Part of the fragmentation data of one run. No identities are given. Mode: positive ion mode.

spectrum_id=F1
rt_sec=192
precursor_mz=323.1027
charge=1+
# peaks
- 66.0933 (2)
- 66.0971 (5)
- 79.0550 (2)
- 89.0394 (8)
- 91.0546 (8)
- 106.0656 (14)
- 107.0494 (7)
- 118.0654 (2)
- 119.0494 (5)
- 123.1174 (2)
- 132.0446 (23)
- 134.0601 (23)
- 145.0285 (100)
- 160.0393 (22)
- 161.0713 (2)
- 162.0549 (14)
- 188.0343 (4)
- 189.0658 (6)
- 235.0764 (2)
- 250.0866 (2)
- 278.0815 (28)
- 278.1122 (2)
- 288.0645 (6)
- 295.1089 (5)
- 300.0618 (6)
- 305.0918 (2)
- 306.0770 (15)
- 323.1025 (48)

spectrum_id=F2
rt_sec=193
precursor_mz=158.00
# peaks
- 60.9873 (1)
- 78.9977 (14)
- 97.0081 (49)
- 102.0917 (1)
- 106.9924 (28)
- 111.0239 (1)
- 121.0078 (2)
- 125.0027 (100)
- 130.0080 (2)
- 139.0182 (4)
- 148.0186 (2)
- 158.0028 (2)

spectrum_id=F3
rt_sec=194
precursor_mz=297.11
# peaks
- 73.0475 (4)
- 91.0584 (7)
- 105.0337 (1)
- 115.0544 (2)
- 165.0698 (1)
- 178.0778 (6)
- 179.0855 (1)
- 191.0852 (1)
- 192.0934 (1)
- 193.1011 (3)
- 195.0802 (1)
- 203.0852 (1)
- 221.0956 (3)
- 223.0755 (2)
- 224.0833 (1)
- 225.0430 (4)
- 227.0221 (1)
- 237.0913 (3)
- 238.0986 (3)
- 251.0703 (1)
- 266.0931 (6)
- 266.9993 (11)
- 267.1015 (35)
- 268.9790 (1)
- 281.0504 (6)
- 283.0303 (9)
- 285.0088 (1)
- 297.1120 (100)

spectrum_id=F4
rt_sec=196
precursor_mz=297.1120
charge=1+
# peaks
- 73.0475 (7)
- 91.0584 (9)
- 115.0545 (1)
- 161.0598 (1)
- 165.0698 (2)
- 178.0780 (6)
- 192.0937 (1)
- 193.1017 (3)
- 195.0803 (1)
- 221.0961 (2)
- 223.0265 (1)
- 223.0755 (2)
- 224.0831 (2)
- 225.0430 (6)
- 227.0219 (2)
- 229.0023 (1)
- 237.0916 (3)
- 238.0990 (3)
- 252.0776 (1)
- 261.1485 (1)
- 265.0200 (1)
- 266.0937 (6)
- 266.9991 (15)
- 267.1016 (32)
- 281.0512 (8)
- 283.0302 (14)
- 285.0096 (1)
- 297.1122 (100)

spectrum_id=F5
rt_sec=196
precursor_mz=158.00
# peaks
- 57.0708 (2)
- 60.9872 (2)
- 78.9977 (16)
- 97.0081 (53)
- 102.0918 (6)
- 106.9924 (29)
- 111.0238 (2)
- 121.0079 (2)
- 125.0027 (100)
- 139.0181 (5)
- 148.0190 (3)
- 158.0032 (3)

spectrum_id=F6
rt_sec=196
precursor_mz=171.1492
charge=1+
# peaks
- 53.9399 (1)
- 55.0551 (12)
- 57.0706 (1)
- 67.0051 (3)
- 69.0706 (4)
- 72.0452 (55)
- 78.9978 (1)
- 81.0703 (1)
- 83.0862 (14)
- 88.9528 (2)
- 89.0715 (56)
- 92.0499 (1)
- 93.0579 (1)
- 94.0612 (1)
- 97.0083 (6)
- 107.0860 (1)
- 111.0807 (1)
- 120.0241 (2)
- 121.9500 (2)
- 125.0962 (1)
- 126.9555 (4)
- 128.9509 (1)
- 129.9527 (1)
- 130.0080 (2)
- 144.9658 (4)
- 147.9638 (1)
- 148.0180 (5)
- 171.1492 (100)

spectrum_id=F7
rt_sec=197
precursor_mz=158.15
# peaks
- 57.0708 (9)
- 60.9873 (1)
- 66.0767 (1)
- 78.9978 (16)
- 97.0082 (52)
- 102.0919 (29)
- 106.9924 (28)
- 111.0240 (2)
- 121.0081 (1)
- 125.0028 (100)
- 130.0084 (1)
- 139.0182 (5)
- 148.0186 (3)

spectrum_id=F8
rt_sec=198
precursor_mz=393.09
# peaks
- 67.0756 (5)
- 67.0789 (3)
- 72.0894 (2)
- 149.0238 (14)
- 150.0160 (2)
- 150.0266 (16)
- 151.0285 (4)
- 272.2219 (2)
- 333.0380 (2)
- 357.3707 (2)
- 374.8509 (2)
- 393.0877 (100)

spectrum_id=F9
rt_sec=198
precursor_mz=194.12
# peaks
- 58.0660 (13)
- 82.9338 (1)
- 107.0496 (13)
- 135.0442 (47)
- 137.0598 (3)
- 141.9702 (2)
- 142.9781 (2)
- 149.0591 (1)
- 170.9730 (5)
- 194.1176 (100)

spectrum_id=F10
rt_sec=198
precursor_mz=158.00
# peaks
- 57.0707 (10)
- 60.9875 (1)
- 78.9977 (17)
- 97.0081 (50)
- 102.0918 (29)
- 106.9923 (30)
- 111.0237 (2)
- 120.0239 (1)
- 121.0081 (2)
- 125.0027 (100)
- 130.0079 (1)
- 139.0181 (4)
- 148.0184 (3)
- 158.0029 (2)

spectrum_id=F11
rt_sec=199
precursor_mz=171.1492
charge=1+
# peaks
- 53.9398 (1)
- 55.0552 (9)
- 67.0549 (1)
- 69.0705 (4)
- 72.0451 (60)
- 78.9977 (1)
- 79.0548 (1)
- 83.0863 (15)
- 88.9529 (3)
- 89.0716 (65)
- 93.0531 (1)
- 94.0610 (1)
- 97.0080 (6)
- 107.0863 (1)
- 111.0806 (1)
- 120.0237 (3)
- 125.0960 (1)
- 126.9555 (3)
- 128.9507 (1)
- 129.9526 (1)
- 130.0079 (2)
- 144.9661 (4)
- 146.9615 (1)
- 147.9635 (1)
- 148.0183 (9)
- 153.0914 (1)
- 171.1492 (100)

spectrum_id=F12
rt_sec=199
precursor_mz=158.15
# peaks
- 57.0707 (5)
- 60.9872 (2)
- 78.9977 (15)
- 95.0496 (1)
- 97.0081 (50)
- 102.0918 (18)
- 106.9924 (28)
- 111.0238 (2)
- 121.0078 (2)
- 125.0028 (100)
- 130.0080 (1)
- 139.0183 (4)
- 148.0187 (3)

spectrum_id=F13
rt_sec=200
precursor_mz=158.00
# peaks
- 57.0707 (4)
- 60.9872 (1)
- 78.9977 (16)
- 95.0497 (1)
- 97.0081 (48)
- 102.0918 (11)
- 106.9924 (27)
- 111.0233 (1)
- 121.0080 (2)
- 125.0028 (100)
- 130.0078 (2)
- 139.0183 (5)
- 148.0187 (3)
- 158.0032 (3)

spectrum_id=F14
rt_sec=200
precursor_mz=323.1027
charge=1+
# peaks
- 79.0550 (9)
- 89.0391 (1)
- 106.0656 (42)
- 107.0496 (18)
- 132.0446 (3)
- 134.0602 (100)
- 145.0286 (12)
- 160.0396 (4)
- 162.0550 (2)
- 222.0918 (2)
- 250.0862 (12)
- 267.1129 (22)
- 278.0809 (4)
- 295.1076 (3)
- 300.0638 (3)
- 306.0765 (3)
- 323.1030 (6)

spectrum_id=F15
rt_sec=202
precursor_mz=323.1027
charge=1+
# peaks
- 79.0550 (6)
- 89.0390 (1)
- 106.0656 (36)
- 107.0496 (13)
- 132.0447 (3)
- 134.0602 (100)
- 145.0286 (8)
- 160.0392 (2)
- 162.0552 (1)
- 222.0917 (1)
- 250.0865 (11)
- 267.1129 (24)
- 278.0815 (1)
- 295.1085 (4)
- 306.0752 (2)
- 323.1031 (4)

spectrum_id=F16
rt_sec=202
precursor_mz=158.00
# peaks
- 57.0708 (3)
- 60.9872 (1)
- 78.9977 (15)
- 97.0082 (51)
- 102.0918 (6)
- 106.9924 (27)
- 111.0236 (1)
- 120.0238 (1)
- 121.0076 (1)
- 125.0028 (100)
- 130.0082 (1)
- 139.0183 (5)
- 148.0186 (2)
- 158.0030 (3)

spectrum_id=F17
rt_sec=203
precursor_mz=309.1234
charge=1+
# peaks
- 81.0706 (1)
- 91.0548 (60)
- 118.0655 (100)
- 120.0808 (3)
- 125.0346 (1)
- 136.0760 (6)
- 146.0607 (7)
- 163.0867 (32)
- 164.0710 (6)
- 193.1009 (3)
- 203.0820 (8)
- 236.1065 (2)
- 264.1018 (13)
- 281.1288 (13)
- 292.0970 (20)
- 309.1251 (3)

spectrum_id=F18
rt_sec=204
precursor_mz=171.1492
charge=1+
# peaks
- 53.9399 (2)
- 55.0551 (11)
- 57.0703 (1)
- 67.0060 (2)
- 69.0706 (3)
- 72.0452 (60)
- 78.9974 (1)
- 79.0549 (1)
- 83.0863 (15)
- 88.9533 (1)
- 89.0716 (58)
- 93.0705 (1)
- 94.0611 (1)
- 97.0083 (5)
- 107.0863 (1)
- 111.0807 (1)
- 111.9689 (1)
- 120.0236 (3)
- 121.9507 (1)
- 126.9556 (3)
- 129.9519 (1)
- 130.0081 (3)
- 144.9659 (3)
- 146.9613 (1)
- 147.9641 (1)
- 148.0187 (7)
- 153.1273 (1)
- 171.1494 (100)

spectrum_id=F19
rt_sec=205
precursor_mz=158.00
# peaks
- 57.0707 (1)
- 60.9872 (1)
- 78.9978 (14)
- 97.0082 (49)
- 102.0919 (5)
- 106.9924 (28)
- 111.0236 (2)
- 120.0237 (1)
- 125.0028 (100)
- 130.0082 (1)
- 139.0182 (5)
- 148.0187 (3)
- 158.0030 (3)

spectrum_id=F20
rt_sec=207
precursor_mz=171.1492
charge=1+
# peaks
- 53.9399 (2)
- 55.0551 (9)
- 55.9352 (1)
- 69.0707 (7)
- 72.0451 (52)
- 78.9979 (1)
- 83.0863 (17)
- 88.9532 (1)
- 89.0716 (61)
- 92.0501 (1)
- 93.0579 (1)
- 93.0704 (1)
- 94.0613 (1)
- 95.0861 (1)
- 97.0082 (6)
- 107.0857 (1)
- 118.8810 (1)
- 120.0238 (3)
- 126.9556 (4)
- 128.9516 (1)
- 129.9533 (1)
- 130.0080 (3)
- 144.9660 (3)
- 146.9613 (3)
- 147.9642 (1)
- 148.0184 (7)
- 153.1274 (1)
- 171.1492 (100)

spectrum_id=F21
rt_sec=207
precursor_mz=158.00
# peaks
- 57.0708 (1)
- 60.9871 (2)
- 78.9977 (16)
- 97.0082 (51)
- 102.0919 (4)
- 106.9924 (28)
- 111.0238 (2)
- 121.0080 (1)
- 125.0028 (100)
- 130.0082 (1)
- 139.0183 (4)
- 148.0184 (3)
- 158.0028 (3)

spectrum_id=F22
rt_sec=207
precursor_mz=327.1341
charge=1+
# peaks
- 79.0550 (1)
- 91.0548 (54)
- 103.0545 (6)
- 118.0657 (5)
- 120.0811 (74)
- 134.0603 (11)
- 146.0602 (3)
- 166.0867 (1)
- 180.0658 (4)
- 208.1126 (2)
- 220.1120 (4)
- 248.1068 (3)
- 253.1343 (3)
- 281.1286 (100)
- 327.1339 (18)

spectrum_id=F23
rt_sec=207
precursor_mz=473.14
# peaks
- 65.0394 (4)
- 92.1026 (1)
- 95.0867 (1)
- 110.1318 (1)
- 121.0288 (7)
- 131.0485 (1)
- 133.0285 (2)
- 139.0387 (3)
- 149.0235 (69)
- 175.0391 (4)
- 193.0496 (27)
- 336.3644 (1)
- 341.0650 (8)
- 359.0767 (7)
- 376.0241 (1)
- 385.0922 (20)
- 429.1181 (24)
- 473.1444 (100)

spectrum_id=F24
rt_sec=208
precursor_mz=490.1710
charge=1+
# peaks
- 88.9783 (2)
- 123.8787 (2)
- 149.0235 (56)
- 168.0657 (2)
- 193.0497 (19)
- 312.0333 (2)
- 371.0446 (3)
- 385.0910 (9)
- 429.1187 (19)
- 448.8088 (2)
- 473.1442 (100)

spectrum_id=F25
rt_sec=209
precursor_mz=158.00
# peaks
- 57.0707 (1)
- 60.9874 (1)
- 78.9977 (16)
- 97.0081 (49)
- 102.0920 (3)
- 106.9924 (29)
- 111.0234 (1)
- 121.0078 (1)
- 125.0028 (100)
- 130.0079 (1)
- 139.0182 (4)
- 148.0183 (3)
- 158.0028 (2)

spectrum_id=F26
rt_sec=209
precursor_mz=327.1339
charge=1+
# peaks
- 66.0664 (12)
- 91.0547 (54)
- 98.9846 (3)
- 103.0546 (8)
- 107.0492 (2)
- 117.0574 (2)
- 118.0653 (7)
- 120.0811 (75)
- 134.0600 (12)
- 146.0603 (3)
- 180.0657 (2)
- 190.2350 (1)
- 220.1121 (2)
- 281.1286 (100)
- 327.1341 (17)

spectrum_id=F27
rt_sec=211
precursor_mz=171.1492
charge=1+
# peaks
- 53.9398 (2)
- 55.0551 (11)
- 57.0706 (1)
- 69.0707 (6)
- 69.0741 (1)
- 72.0451 (57)
- 83.0863 (16)
- 88.9530 (3)
- 89.0015 (1)
- 89.0715 (61)
- 93.0580 (1)
- 93.0701 (1)
- 94.0609 (1)
- 97.0083 (6)
- 97.0649 (1)
- 107.0861 (1)
- 120.0238 (1)
- 121.9507 (1)
- 126.9558 (3)
- 128.9515 (1)
- 130.0078 (4)
- 135.1168 (2)
- 144.9664 (3)
- 148.0182 (8)
- 150.0422 (1)
- 153.1276 (1)
- 171.1493 (100)

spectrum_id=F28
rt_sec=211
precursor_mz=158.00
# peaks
- 60.9874 (1)
- 78.9977 (15)
- 97.0081 (50)
- 102.0918 (4)
- 106.9924 (28)
- 111.0235 (1)
- 120.0239 (1)
- 121.0079 (2)
- 125.0027 (100)
- 139.0183 (5)
- 148.0186 (3)
- 158.0029 (2)

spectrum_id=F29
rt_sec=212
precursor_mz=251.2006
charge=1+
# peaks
- 55.0550 (13)
- 67.0550 (71)
- 69.0705 (10)
- 79.0549 (52)
- 81.0705 (83)
- 91.0549 (20)
- 93.0704 (100)
- 95.0861 (51)
- 105.0703 (11)
- 107.0859 (80)
- 109.1017 (26)
- 119.0856 (10)
- 121.1014 (45)
- 123.1170 (14)
- 131.0858 (23)
- 135.0806 (23)
- 135.1170 (15)
- 145.1011 (11)
- 149.0963 (41)
- 149.1324 (11)
- 153.0911 (17)
- 163.1118 (18)
- 167.1065 (24)
- 181.1226 (18)
- 191.1791 (43)
- 215.1794 (24)
- 233.1899 (38)
- 251.2008 (62)

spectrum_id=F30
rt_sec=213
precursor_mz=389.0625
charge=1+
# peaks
- 106.0659 (6)
- 107.0507 (3)
- 129.0565 (3)
- 134.0604 (12)
- 142.0006 (3)
- 145.0286 (5)
- 158.0615 (3)
- 162.0552 (3)
- 168.8572 (3)
- 186.0558 (5)
- 231.0763 (34)
- 305.0917 (3)
- 325.1186 (100)

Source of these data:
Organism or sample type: Epicoccum nigrum
Instrument: Q Exactive Plus
Preparation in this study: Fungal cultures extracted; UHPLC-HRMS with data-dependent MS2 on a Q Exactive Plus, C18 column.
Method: UHPLC-HRMS ddMS2 C18 Q Exactive Plus
Study: environmental fungi dataset 01
